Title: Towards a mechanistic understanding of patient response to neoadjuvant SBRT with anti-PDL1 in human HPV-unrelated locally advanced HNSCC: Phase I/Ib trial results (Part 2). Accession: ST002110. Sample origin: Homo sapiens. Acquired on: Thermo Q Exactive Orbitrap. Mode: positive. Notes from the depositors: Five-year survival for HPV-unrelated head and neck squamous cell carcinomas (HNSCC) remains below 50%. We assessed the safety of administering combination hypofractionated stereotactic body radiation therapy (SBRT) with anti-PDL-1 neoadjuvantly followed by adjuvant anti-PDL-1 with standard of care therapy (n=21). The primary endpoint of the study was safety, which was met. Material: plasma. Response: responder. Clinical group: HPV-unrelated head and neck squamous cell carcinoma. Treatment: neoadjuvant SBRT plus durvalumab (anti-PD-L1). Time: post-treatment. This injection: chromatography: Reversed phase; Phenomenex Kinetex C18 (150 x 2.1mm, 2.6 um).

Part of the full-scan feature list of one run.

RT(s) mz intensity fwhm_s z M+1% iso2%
48 659.834 1.0e7 8 1 14 2
48 150.058 7.0e5 2 - - -
49 88.076 9.4e5 6 - - -
49 76.076 5.2e5 5 - - -
50 182.029 8.6e5 4 - - -
50 168.013 5.1e5 4 - - -
51 204.123 1.1e6 2 - - -
52 169.036 5.3e5 2 - - -
52 407.042 2.7e6 3 1 13 4
52 210.061 6.5e7 3 1 7 1
52 193.034 1.4e7 3 1 7 1
52 129.018 1.1e7 3 1 5 1
52 147.029 9.8e6 3 1 6 1
52 175.024 9.7e6 3 1 6 1
52 139.003 5.8e6 3 1 5 1
52 157.013 2.2e6 3 1 6 -
52 137.046 1.8e6 2 1 4 -
52 111.008 1.7e6 3 1 5 -
52 150.058 1.1e6 2 1 5 -
52 409.018 9.6e5 4 1 16 -
52 402.087 5.0e5 2 1 14 -
53 293.097 4.8e5 4 1 11 -
53 182.081 3.7e6 2 1 8 -
53 437.972 3.1e6 4 1 36 -
53 441.978 1.9e6 4 - - -
53 440.980 1.7e6 4 - - -
53 428.977 1.3e6 4 1 18 6
53 136.076 1.3e6 2 1 7 -
53 165.055 8.0e5 2 1 9 -
53 442.975 5.8e5 4 1 19 16
53 795.850 4.7e5 2 1 23 -
53 505.906 4.5e5 6 - - -
54 287.979 5.9e5 12 1 10 -
54 290.978 9.2e5 11 1 6 -
54 745.871 8.3e5 5 1 19 -
55 289.980 5.9e5 13 - - -
56 242.982 1.6e6 14 1 7 -
56 168.013 5.1e5 6 - - -
57 125.107 8.6e5 4 1 6 -
58 153.998 6.6e5 12 - - -
61 132.102 5.4e6 12 - - -
68 79.042 4.2e5 23 - - -
69 80.049 3.3e6 25 - - -
69 102.091 1.7e6 23 1 5 -
69 82.065 1.2e6 24 1 5 -
69 143.040 7.9e5 40 - - -
69 224.076 5.5e5 15 - - -
70 99.512 8.3e5 52 - - -
70 252.071 4.9e5 16 - - -
72 175.955 4.7e5 43 - - -
77 113.964 7.7e5 50 - - -
80 185.983 1.5e6 50 - - -
80 182.985 1.0e6 49 - - -
81 98.512 9.0e5 51 - - -
83 158.961 6.3e5 38 - - -
83 85.076 5.6e5 48 1 4 -
85 139.982 2.2e6 29 - - -
89 100.076 4.3e5 23 1 6 -
89 102.091 1.5e6 16 1 5 -
92 166.086 2.6e6 13 1 9 -
92 120.081 1.4e6 14 1 8 -
94 279.159 4.6e5 64 - - -
94 224.076 4.6e5 13 - - -
96 631.803 2.7e7 10 1 12 1
96 360.967 1.6e6 9 1 12 -
96 505.906 9.8e5 18 1 12 -
97 636.758 1.2e6 13 - - -
97 614.776 2.3e6 13 1 12 2
97 149.023 5.3e5 65 - - -
100 87.080 2.3e6 20 1 5 -
101 105.091 8.6e5 17 - - -
101 102.128 1.4e6 2 1 6 -
101 194.117 6.0e5 2 - - -
102 184.985 9.0e5 50 - - -
102 163.133 8.0e5 64 - - -
102 199.988 4.6e5 39 - - -
103 100.011 1.6e6 52 - - -
103 121.966 1.4e6 2 - - -
103 140.986 1.2e6 51 - - -
103 141.983 7.5e5 49 - - -
103 123.964 5.8e5 2 - - -
103 153.139 5.2e5 2 - - -
103 232.027 4.8e5 2 - - -
103 144.982 3.8e7 1 1 4 45
103 103.955 1.6e6 1 - - -
103 105.954 6.8e5 1 - - -
103 232.154 4.4e5 1 - - -
104 157.083 1.4e6 2 1 8 -
104 185.128 1.3e6 2 1 12 -
104 135.101 8.1e5 2 1 5 20
104 170.117 7.9e5 2 - - -
104 818.866 6.8e5 1 1 20 -
104 117.091 6.0e5 2 - - -
104 239.148 4.7e5 1 - - -
104 188.070 4.7e7 1 1 11 -
104 205.097 3.7e7 1 1 12 -
104 172.133 9.3e6 1 1 9 -
104 146.060 2.3e6 1 1 6 -
104 154.123 1.4e6 1 - - -
104 159.092 1.3e6 1 1 10 -
104 257.164 1.2e6 1 - - -
104 144.081 1.1e6 1 - - -
104 132.081 7.7e5 1 - - -
104 227.079 7.6e5 1 - - -
104 118.065 6.0e5 1 - - -
104 170.060 4.2e5 1 - - -
104 182.096 2.3e6 2 1 12 -
104 245.009 8.5e5 1 - - -
104 129.055 8.5e5 1 - - -
104 101.060 7.1e5 1 - - -
104 111.044 6.9e5 1 - - -
104 169.047 6.8e5 1 - - -
104 244.011 6.8e5 1 - - -
104 209.138 6.5e5 1 - - -
104 285.037 4.7e5 1 - - -
104 242.011 4.2e5 1 - - -
105 152.071 9.8e6 2 1 8 -
105 271.180 5.8e6 1 - - -
105 80.049 4.9e6 18 1 6 -
105 82.065 2.2e6 10 - - -
105 139.988 2.1e6 49 1 5 11
105 247.144 1.6e6 1 - - -
105 313.085 8.3e5 1 - - -
105 246.170 7.5e5 1 - - -
105 253.164 6.2e5 1 - - -
105 344.228 5.3e5 1 - - -
105 388.253 4.3e5 1 - - -
105 79.042 6.6e5 10 - - -
106 265.118 2.5e6 2 1 15 -
106 84.081 5.5e7 7 1 6 -
106 129.102 1.1e6 1 - - -
107 222.133 2.0e6 2 - - -
107 187.096 9.1e7 2 1 10 1
107 227.089 1.7e7 2 1 9 -
107 205.107 1.3e7 2 1 8 -
107 129.055 2.7e6 2 - - -
107 101.060 2.0e6 2 - - -
107 111.044 1.9e6 2 - - -
107 147.065 1.0e6 2 - - -
107 303.050 7.5e5 2 - - -
107 465.126 6.7e5 1 - - -
107 466.124 5.4e5 1 - - -
107 83.049 5.2e5 2 - - -
107 431.188 5.0e5 2 - - -
107 139.075 1.3e6 2 - - -
107 218.211 1.2e6 2 - - -
107 302.053 9.7e5 2 - - -
109 114.091 3.1e7 2 1 7 -
109 157.988 2.0e6 4 1 4 -
109 135.084 9.6e5 4 - - -
109 181.014 9.2e5 3 - - -
109 288.216 8.5e5 2 - - -
109 240.180 7.5e5 2 - - -
109 155.118 6.7e5 2 - - -
109 167.998 4.8e5 3 - - -
109 111.020 8.2e6 4 1 5 5
109 245.138 3.4e6 2 1 11 -
109 112.018 3.3e6 4 - - -
109 139.988 2.9e6 3 1 4 36
109 154.990 2.5e6 4 1 4 92
109 185.983 1.3e6 3 - - -
109 199.015 1.2e6 4 1 7 -
109 182.985 1.1e6 3 - - -
109 184.985 1.0e6 3 - - -
109 140.986 9.3e5 3 - - -
109 158.986 8.1e5 4 - - -
109 216.981 5.7e5 3 - - -
109 223.988 5.0e5 3 - - -
109 186.981 4.5e5 3 - - -
109 215.983 4.2e5 3 - - -
110 111.519 5.6e6 4 1 5 -
110 110.020 3.1e6 3 - - -
110 308.206 2.3e6 1 1 14 -
110 263.148 2.0e6 2 1 12 -
110 118.086 1.2e6 3 - - -
110 280.175 5.8e5 2 - - -
110 285.130 3.5e6 2 1 11 -
110 131.533 1.9e6 2 - - -
110 132.531 7.2e5 3 - - -
110 109.522 5.8e5 4 - - -
110 90.507 4.7e5 4 - - -
111 83.060 1.2e8 10 1 5 -
111 128.107 7.2e6 2 1 7 -
111 213.196 2.0e6 2 1 11 -
111 246.242 1.4e6 1 - - -
111 177.091 9.0e5 2 - - -
111 84.057 8.0e5 6 - - -
111 497.050 7.5e5 2 - - -
111 328.084 6.6e5 2 - - -
111 137.132 5.8e5 2 - - -
111 314.232 5.7e5 2 1 18 -
111 215.128 2.0e8 2 1 12 1
111 233.138 1.4e8 2 1 12 1
111 250.164 2.5e7 2 1 12 1
111 129.054 1.6e7 2 1 6 -
111 147.065 1.2e7 2 1 7 -
111 101.060 1.1e7 2 1 5 -
111 111.044 7.9e6 2 1 5 -
111 278.196 2.4e6 2 1 13 -
111 519.188 1.4e6 2 1 23 -
111 105.091 1.4e6 2 - - -
111 585.270 1.0e6 1 1 36 -
111 69.070 8.4e5 2 - - -
111 271.094 8.4e5 2 - - -
111 509.232 6.2e5 2 1 29 -
111 328.060 5.2e5 2 1 19 -
111 142.086 5.0e5 2 - - -
111 255.120 7.1e7 2 1 12 1
111 197.117 9.4e6 2 1 11 -
111 487.250 4.8e6 2 1 29 6
111 521.188 2.7e6 2 - - -
111 256.154 2.2e6 2 1 14 -
111 522.187 1.8e6 2 - - -
111 179.107 1.4e6 2 1 14 -
111 523.184 1.2e6 2 - - -
111 239.146 1.1e6 2 1 13 -
111 103.955 1.0e6 3 - - -
111 465.268 7.4e5 1 1 38 -
111 151.112 4.4e5 2 - - -
112 330.084 1.8e6 2 - - -
112 331.081 1.3e6 2 - - -
112 524.370 1.1e6 7 1 30 6
112 332.079 5.4e5 2 - - -
112 105.953 4.6e5 3 - - -
112 350.180 1.9e7 1 1 16 2
112 187.096 1.6e7 2 1 9 -
112 355.136 9.4e6 2 1 16 2
112 333.154 4.8e6 2 1 17 -
112 378.212 1.7e6 2 1 23 -
112 153.091 7.2e5 2 - - -
112 205.107 4.4e5 2 - - -
113 167.047 2.6e6 2 1 5 -
113 316.248 1.0e6 2 1 17 -
113 98.984 5.8e5 2 - - -
113 140.011 5.3e5 2 - - -
113 253.119 1.2e7 2 1 11 -
113 298.177 1.7e6 1 1 15 -
113 275.101 1.0e6 2 1 10 -
113 114.073 7.1e5 7 - - -
113 496.339 3.4e7 3 1 26 4
113 518.321 1.0e6 3 1 30 -
113 229.143 5.0e5 2 - - -
113 101.071 4.6e5 9 - - -
114 413.178 3.7e6 2 1 19 3
114 373.185 3.5e6 2 1 20 3
114 436.253 1.9e6 2 1 21 -
114 241.227 1.3e6 2 1 14 -
114 273.169 5.8e5 2 1 14 -
114 342.263 4.8e5 2 1 21 -
114 408.222 5.8e6 2 1 20 3
114 274.273 3.4e6 2 1 15 -
114 391.196 8.7e5 2 1 20 -
115 97.076 1.1e6 8 1 5 -
115 191.106 4.2e5 2 1 12 -
115 361.185 3.1e7 1 1 19 3
115 378.212 3.0e7 1 1 18 3
115 215.127 1.6e7 2 1 11 1
115 383.167 1.0e7 1 1 19 2
115 343.175 5.9e6 1 1 17 3
115 406.243 1.5e6 2 1 23 -
115 743.345 5.1e5 1 1 39 -
115 417.105 4.4e5 1 - - -
117 144.982 1.4e8 6 1 4 45
117 522.354 1.1e7 2 1 28 -
117 103.955 5.0e6 5 - - -
117 758.569 3.8e6 3 1 48 -
117 105.953 2.1e6 6 - - -
117 760.583 1.6e6 4 1 45 14
117 703.574 1.6e6 6 1 42 10
117 230.247 1.0e6 1 1 12 -
117 784.584 1.0e6 3 1 40 -
117 145.979 8.8e5 6 - - -
117 786.600 7.8e5 7 1 60 27
117 536.269 6.6e5 1 1 21 -
117 512.334 5.8e5 2 1 27 -
117 239.117 5.4e5 2 - - -
117 810.600 4.8e5 3 1 52 27
117 171.149 4.4e5 2 - - -
117 806.568 4.3e5 3 1 54 -
117 169.086 7.1e5 2 1 9 -
118 436.253 1.2e7 2 1 21 3
118 401.216 7.8e6 2 1 22 3
118 441.209 4.7e6 2 1 21 4
118 419.227 3.7e6 2 1 20 3
118 464.285 1.7e6 2 1 22 4
118 269.258 5.0e5 2 1 16 -
120 564.300 2.0e6 2 1 29 7
120 569.256 7.9e5 2 1 23 6
120 547.274 7.7e5 2 1 32 -
121 447.258 7.4e5 2 1 24 -
121 464.284 6.9e5 2 1 22 5
122 592.332 1.2e6 2 1 30 6
122 575.305 6.5e5 2 1 31 6
122 597.287 4.6e5 2 1 29 -
133 609.287 4.1e5 1 1 32 -
135 451.229 2.4e6 2 1 24 5
135 446.274 1.9e6 2 1 24 4
135 429.247 6.6e5 2 1 26 -
135 474.305 4.6e5 2 1 23 4
138 637.318 5.3e5 2 1 33 -
145 665.350 6.9e5 2 1 35 8
150 338.341 5.2e5 3 1 23 3
182 101.071 6.5e5 61 - - -
224 144.982 6.3e6 4 1 4 45
225 105.042 1.3e6 5 1 4 -
227 90.506 8.0e5 2 - - -
228 111.020 6.8e7 12 - - -
228 139.988 2.7e7 6 1 3 38
228 131.533 1.7e7 5 - - -
228 102.034 9.8e6 3 - - -
228 109.522 9.4e6 4 - - -
228 181.014 9.1e6 6 1 6 38
228 132.531 7.0e6 5 - - -
228 184.985 6.8e6 5 1 4 37
228 223.988 6.1e6 5 1 2 -
228 111.521 5.2e6 11 - - -
228 94.045 3.9e6 2 - - -
228 116.015 2.9e6 4 - - -
228 496.339 2.5e6 3 1 27 4
228 215.983 2.1e6 7 - - -
228 209.013 2.1e6 4 1 7 15
228 139.018 2.0e6 4 - - -
228 226.012 1.8e6 5 1 5 37
228 122.547 1.8e6 2 - - -
228 167.013 1.8e6 3 - - -
228 181.988 1.7e6 3 - - -
228 132.035 1.6e6 5 - - -
228 758.569 1.4e6 4 1 40 -
228 123.040 1.3e6 3 1 10 10
228 143.981 1.3e6 5 - - -
228 703.574 1.0e6 3 1 47 11
228 133.530 8.8e5 5 - - -
228 89.008 8.7e5 5 - - -
228 786.600 8.5e5 3 1 46 18
228 81.520 8.2e5 3 - - -
228 90.526 8.1e5 4 - - -
228 806.569 8.1e5 3 1 59 27
228 522.355 8.1e5 3 1 29 -
228 102.535 7.9e5 2 - - -
228 760.584 7.6e5 3 1 42 17
228 524.370 7.1e5 4 1 33 -
228 782.569 6.5e5 3 1 44 -
228 140.996 6.4e5 7 - - -
228 95.044 6.2e5 2 - - -
228 151.035 6.1e5 3 - - -
228 114.519 6.1e5 4 - - -
228 520.339 5.4e5 3 1 31 -
228 810.600 5.0e5 2 1 72 27
228 133.033 4.6e5 4 - - -
228 164.067 4.5e5 3 - - -
228 97.991 4.5e5 5 - - -
228 224.987 4.3e5 5 - - -
228 114.017 8.8e6 4 - - -
228 205.017 6.7e6 4 1 6 90
228 115.015 4.4e6 4 - - -
228 190.979 3.8e6 5 1 5 59
228 102.509 3.8e6 4 - - -
228 163.990 3.0e6 4 1 5 20
228 93.504 2.5e6 4 - - -
228 103.508 2.2e6 4 - - -
228 171.985 2.0e6 3 - - -
228 213.011 1.9e6 3 1 8 47
228 94.502 1.7e6 4 - - -
228 182.947 1.4e6 4 - - -
228 104.507 1.3e6 4 - - -
228 194.975 1.3e6 5 - - -
228 173.982 1.1e6 4 - - -
228 124.956 8.6e5 6 - - -
228 175.980 7.2e5 3 - - -
228 164.981 6.5e5 4 - - -
228 217.007 6.3e5 3 - - -
228 98.961 6.1e5 12 - - -
228 101.071 5.0e5 11 - - -
228 237.020 4.5e5 6 - - -
228 115.516 4.4e5 3 - - -
228 212.986 4.3e5 17 - - -
229 130.522 3.0e6 4 - - -
229 195.993 2.6e6 20 - - -
229 180.950 1.8e6 4 - - -
229 217.979 1.7e6 11 - - -
229 108.023 1.3e6 6 - - -
229 178.991 1.2e6 6 - - -
229 162.984 1.1e6 4 - - -
229 149.988 1.1e6 5 - - -
229 140.951 9.8e5 6 - - -
229 95.502 9.5e5 4 - - -
229 119.014 9.1e5 6 - - -
229 176.953 9.0e5 12 - - -
229 221.977 7.9e5 4 - - -
229 136.062 7.2e5 5 - - -
229 296.146 6.4e5 4 2 32 -
229 219.976 5.3e5 9 - - -
229 399.763 5.2e5 4 2 57 -
229 406.747 4.3e5 5 2 52 -
229 89.507 1.6e7 3 - - -
229 112.519 1.8e6 12 - - -
229 112.518 5.9e5 9 - - -
229 117.028 4.8e5 5 - - -
229 108.067 4.6e5 6 - - -
229 83.060 9.5e7 17 1 5 -
